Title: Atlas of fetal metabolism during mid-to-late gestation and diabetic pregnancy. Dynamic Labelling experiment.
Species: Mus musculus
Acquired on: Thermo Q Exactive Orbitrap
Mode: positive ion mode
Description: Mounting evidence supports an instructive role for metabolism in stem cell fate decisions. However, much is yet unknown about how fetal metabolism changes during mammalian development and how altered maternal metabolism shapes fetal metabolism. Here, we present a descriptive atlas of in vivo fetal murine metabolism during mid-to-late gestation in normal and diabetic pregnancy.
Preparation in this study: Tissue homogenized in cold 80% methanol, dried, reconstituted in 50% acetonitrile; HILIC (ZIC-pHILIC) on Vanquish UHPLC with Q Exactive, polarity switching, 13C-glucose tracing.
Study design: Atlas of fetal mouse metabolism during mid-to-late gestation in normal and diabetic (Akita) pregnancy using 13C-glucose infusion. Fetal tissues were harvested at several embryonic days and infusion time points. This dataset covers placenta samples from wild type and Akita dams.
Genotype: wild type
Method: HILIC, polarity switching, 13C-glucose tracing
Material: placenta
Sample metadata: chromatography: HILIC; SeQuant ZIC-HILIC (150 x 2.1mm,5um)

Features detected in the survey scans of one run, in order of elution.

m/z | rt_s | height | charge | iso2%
190.0098 | 582 | 1.6e4 | - | -
143.0011 | 582 | 1.1e4 | - | -
161.1280 | 582 | 1.0e4 | - | -
248.0757 | 585 | 5.4e4 | - | -
238.0372 | 585 | 4.3e4 | - | -
98.9843 | 585 | 3.6e4 | - | -
327.0784 | 585 | 2.7e4 | - | -
338.3402 | 585 | 2.4e4 | 1 | -
190.1069 | 585 | 2.4e4 | - | -
305.0968 | 585 | 2.2e4 | - | -
853.0546 | 585 | 2.2e4 | - | -
228.1949 | 585 | 1.8e4 | - | -
844.4135 | 585 | 1.8e4 | - | -
112.1161 | 585 | 1.7e4 | - | -
466.0118 | 585 | 1.5e4 | - | -
333.0850 | 585 | 1.2e4 | - | -
139.0498 | 585 | 9.0e3 | - | -
536.1631 | 585 | 8.1e3 | - | -
211.9919 | 585 | 7.7e3 | - | -
155.0698 | 585 | 7.5e3 | - | -
192.0317 | 585 | 6.6e3 | - | -
115.0501 | 585 | 6.4e3 | - | -
121.1010 | 585 | 5.6e3 | - | -
280.2623 | 585 | 4.7e3 | - | -
137.0245 | 585 | 4.5e3 | - | -
369.0215 | 585 | 4.2e3 | - | -
711.1240 | 588 | 8.3e4 | 1 | -
733.1060 | 588 | 7.1e4 | 1 | -
590.0877 | 588 | 5.5e4 | 1 | -
190.0493 | 588 | 4.3e4 | 1 | -
298.5691 | 588 | 4.1e4 | - | -
679.1024 | 588 | 3.5e4 | - | -
269.5666 | 588 | 2.7e4 | - | -
279.0922 | 588 | 2.3e4 | - | -
777.0688 | 588 | 2.3e4 | - | -
892.2871 | 588 | 2.3e4 | - | -
824.2420 | 588 | 2.0e4 | - | -
667.0797 | 588 | 2.0e4 | - | -
875.0368 | 588 | 1.9e4 | - | -
154.0859 | 588 | 1.9e4 | - | -
315.0785 | 588 | 1.8e4 | - | -
242.5615 | 588 | 1.7e4 | - | -
159.1124 | 588 | 1.7e4 | - | -
538.1251 | 588 | 1.4e4 | - | -
612.0690 | 588 | 1.3e4 | - | -
844.7464 | 588 | 1.3e4 | - | -
122.0810 | 588 | 1.2e4 | - | -
831.0739 | 588 | 1.2e4 | - | -
176.1276 | 588 | 1.1e4 | - | -
179.0632 | 588 | 9.6e3 | - | -
226.1794 | 588 | 9.2e3 | - | -
290.2676 | 588 | 8.8e3 | - | -
420.3174 | 588 | 8.7e3 | - | -
147.0799 | 588 | 8.4e3 | - | -
166.1070 | 588 | 7.2e3 | - | -
124.0391 | 588 | 7.0e3 | - | -
143.0811 | 588 | 6.7e3 | - | -
258.2783 | 588 | 6.2e3 | - | -
226.1066 | 588 | 6.1e3 | - | -
370.2320 | 588 | 6.1e3 | - | -
256.2624 | 588 | 6.1e3 | - | -
712.0739 | 588 | 5.1e3 | - | -
135.0801 | 588 | 5.1e3 | - | -
276.1947 | 591 | 8.1e4 | 1 | -
755.0874 | 591 | 7.2e4 | 1 | -
651.1129 | 591 | 6.7e4 | - | -
212.1051 | 591 | 6.6e4 | - | -
213.0937 | 591 | 5.5e4 | - | -
313.0629 | 591 | 5.1e4 | - | -
277.1018 | 591 | 4.2e4 | - | -
262.0496 | 591 | 4.1e4 | - | -
275.5663 | 591 | 4.1e4 | - | -
348.0690 | 591 | 4.1e4 | - | -
70.5704 | 591 | 3.7e4 | - | -
669.0758 | 591 | 3.5e4 | 1 | 52
613.1979 | 591 | 3.4e4 | - | -
259.0916 | 591 | 3.3e4 | - | -
484.2746 | 591 | 3.2e4 | - | -
194.1170 | 591 | 3.2e4 | - | -
142.0859 | 591 | 2.6e4 | - | -
309.1643 | 591 | 2.0e4 | - | -
562.1958 | 591 | 2.0e4 | - | -
329.0371 | 591 | 1.9e4 | - | -
179.0480 | 591 | 9.3e3 | - | -
112.0757 | 591 | 8.6e3 | - | -
153.1018 | 591 | 8.4e3 | - | -
212.0709 | 591 | 8.4e3 | - | -
799.0492 | 591 | 7.7e3 | - | -
157.0967 | 591 | 7.6e3 | - | -
137.0454 | 591 | 7.0e3 | - | -
433.3294 | 591 | 6.9e3 | - | -
225.1226 | 591 | 6.6e3 | - | -
137.1321 | 591 | 5.6e3 | - | -
154.0439 | 591 | 5.6e3 | - | -
140.1066 | 591 | 5.3e3 | - | -
135.1165 | 591 | 5.2e3 | - | -
176.0914 | 591 | 4.9e3 | - | -
278.5714 | 595 | 7.3e4 | - | -
212.1048 | 595 | 4.9e4 | - | -
263.0863 | 595 | 4.6e4 | - | -
400.1436 | 595 | 4.3e4 | - | -
846.3055 | 595 | 4.2e4 | 1 | -
134.0445 | 595 | 3.5e4 | - | -
851.2603 | 595 | 2.8e4 | 1 | -
829.2792 | 595 | 2.8e4 | 1 | -
212.1085 | 595 | 2.6e4 | - | -
168.0684 | 595 | 2.2e4 | - | -
183.9646 | 595 | 1.6e4 | - | -
423.1814 | 595 | 1.6e4 | - | -
291.0812 | 595 | 1.5e4 | - | -
158.9121 | 595 | 1.2e4 | - | -
158.0807 | 595 | 1.1e4 | - | -
642.1516 | 595 | 1.0e4 | - | -
278.8608 | 595 | 9.2e3 | - | -
230.0949 | 595 | 8.6e3 | - | -
228.1226 | 595 | 7.9e3 | - | -
220.1321 | 595 | 7.4e3 | - | -
314.1456 | 595 | 7.3e3 | - | -
176.9609 | 595 | 6.6e3 | - | -
187.1071 | 595 | 5.4e3 | - | -
262.8869 | 598 | 6.0e4 | - | -
284.8686 | 598 | 4.0e4 | - | -
245.0759 | 598 | 3.9e4 | - | -
355.0174 | 598 | 3.8e4 | - | -
204.9124 | 598 | 2.6e4 | - | -
180.8940 | 598 | 2.2e4 | - | -
354.0249 | 598 | 1.4e4 | - | -
306.8505 | 598 | 1.2e4 | - | -
664.1344 | 598 | 1.1e4 | - | -
654.0584 | 598 | 1.0e4 | - | -
130.0860 | 601 | 3.3e4 | - | -
386.2301 | 601 | 1.4e4 | - | -
249.0706 | 601 | 1.3e4 | - | -
284.8781 | 601 | 1.1e4 | - | -
130.1224 | 601 | 9.9e3 | - | -
285.0681 | 601 | 7.1e3 | - | -
227.1146 | 605 | 2.4e4 | - | -
284.0425 | 605 | 6.1e3 | - | -
120.9660 | 605 | 4.6e3 | - | -
164.9295 | 609 | 8.2e4 | - | -
142.9477 | 609 | 5.2e4 | - | -
186.9114 | 609 | 3.7e4 | - | -
226.9035 | 609 | 2.4e4 | - | -
242.9064 | 609 | 1.1e4 | - | -
180.9034 | 609 | 1.1e4 | - | -
185.9898 | 609 | 1.1e4 | - | -
266.8959 | 609 | 9.4e3 | - | -
124.9373 | 609 | 8.6e3 | - | -
354.0341 | 609 | 6.9e3 | - | -
212.9527 | 609 | 6.1e3 | - | -
262.9058 | 609 | 5.9e3 | - | -
290.8829 | 609 | 5.7e3 | - | -
242.8775 | 609 | 5.7e3 | - | -
202.8851 | 609 | 5.6e3 | - | -
284.8875 | 609 | 5.4e3 | - | -
264.8881 | 609 | 4.6e3 | - | -
193.1581 | 609 | 3.1e3 | - | -
338.0290 | 612 | 2.7e4 | - | -
207.9715 | 612 | 7.4e3 | - | -
360.0108 | 612 | 6.2e3 | - | -
259.0204 | 612 | 5.7e3 | - | -
204.9220 | 612 | 4.4e3 | - | -
83.0858 | 612 | 4.0e3 | - | -
238.1790 | 612 | 3.7e3 | - | -
247.9637 | 612 | 2.9e3 | - | -
380.8726 | 612 | 2.9e3 | - | -
147.1123 | 616 | 1.3e4 | - | -
160.9664 | 616 | 4.9e3 | - | -
163.0384 | 616 | 3.1e3 | - | -
271.2254 | 616 | 2.3e3 | - | -
193.0942 | 619 | 6.1e4 | 1 | -
628.0636 | 619 | 5.0e4 | 1 | -
650.0454 | 619 | 2.9e4 | 1 | -
445.1628 | 619 | 2.2e4 | 1 | -
612.1020 | 619 | 1.9e4 | - | -
274.9091 | 619 | 1.9e4 | - | -
672.0269 | 619 | 1.5e4 | - | -
634.0841 | 619 | 6.2e3 | - | -
246.9208 | 619 | 5.8e3 | - | -
234.0663 | 619 | 5.7e3 | - | -
656.0652 | 619 | 5.1e3 | - | -
212.0904 | 623 | 6.6e4 | - | -
188.1150 | 623 | 5.8e4 | 2 | -
466.0115 | 623 | 5.8e4 | 1 | -
375.2220 | 623 | 3.9e4 | - | -
487.9935 | 623 | 2.5e4 | - | -
102.1278 | 623 | 2.4e4 | - | -
152.0560 | 623 | 2.2e4 | - | -
609.0916 | 623 | 1.6e4 | - | -
509.9753 | 623 | 1.2e4 | - | -
746.0949 | 623 | 7.4e3 | - | -
572.9009 | 623 | 6.7e3 | - | -
234.0880 | 623 | 5.8e3 | - | -
316.1868 | 623 | 4.4e3 | - | -
234.1327 | 623 | 3.7e3 | - | -
314.9627 | 623 | 3.6e3 | - | -
218.1491 | 623 | 3.4e3 | - | -
97.0398 | 623 | 3.1e3 | - | -
81.0450 | 623 | 2.7e3 | - | -
506.9558 | 626 | 3.5e4 | - | -
